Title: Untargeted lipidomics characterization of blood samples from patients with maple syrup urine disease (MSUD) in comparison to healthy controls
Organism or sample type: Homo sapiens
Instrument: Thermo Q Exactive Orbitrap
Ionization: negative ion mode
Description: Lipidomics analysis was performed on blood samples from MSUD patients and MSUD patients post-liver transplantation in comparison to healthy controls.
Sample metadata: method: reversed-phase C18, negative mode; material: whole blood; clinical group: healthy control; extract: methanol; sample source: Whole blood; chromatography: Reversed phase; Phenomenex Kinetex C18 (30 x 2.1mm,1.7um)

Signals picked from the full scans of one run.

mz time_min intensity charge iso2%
848.5080 2.91 8.2e4 - -
860.6571 2.91 8.2e4 - -
173.0445 2.91 6.9e4 - -
793.5733 2.91 6.0e4 - -
165.0182 2.91 4.0e4 - -
135.8934 2.91 3.1e4 - -
183.0117 2.91 2.6e4 - -
313.1749 2.91 2.4e4 - -
742.5034 2.92 2.4e5 1 -
807.5027 2.92 1.7e5 - -
806.4992 2.92 1.1e5 - -
231.0871 2.92 6.2e4 - -
881.5209 2.92 5.0e4 - -
840.5761 2.92 4.7e4 1 -
187.0603 2.92 4.1e4 - -
129.0179 2.92 2.8e4 - -
635.4532 2.93 2.8e5 1 -
846.5863 2.93 1.3e5 - -
1000.6303 2.93 9.3e4 1 -
239.0956 2.93 5.9e4 - -
998.6165 2.93 4.4e4 - -
1153.0900 2.93 3.6e4 - -
736.4931 2.95 1.3e5 - -
749.5454 2.95 1.3e5 - -
616.4714 2.95 8.6e4 - -
642.4870 2.96 2.6e5 1 -
738.5081 2.96 2.4e5 - -
832.5158 2.96 2.0e5 - -
363.3271 2.96 1.1e5 - -
762.5065 2.96 1.0e5 1 -
683.5102 2.96 8.8e4 1 -
1411.8664 2.96 7.8e4 1 -
861.5027 2.96 7.7e4 - -
450.2966 2.96 7.5e4 - -
927.6813 2.96 6.5e4 - -
820.6063 2.96 6.4e4 - -
1351.8464 2.96 4.9e4 - -
669.4513 2.96 4.0e4 - -
797.4395 2.96 3.7e4 - -
505.3330 2.96 3.4e4 - -
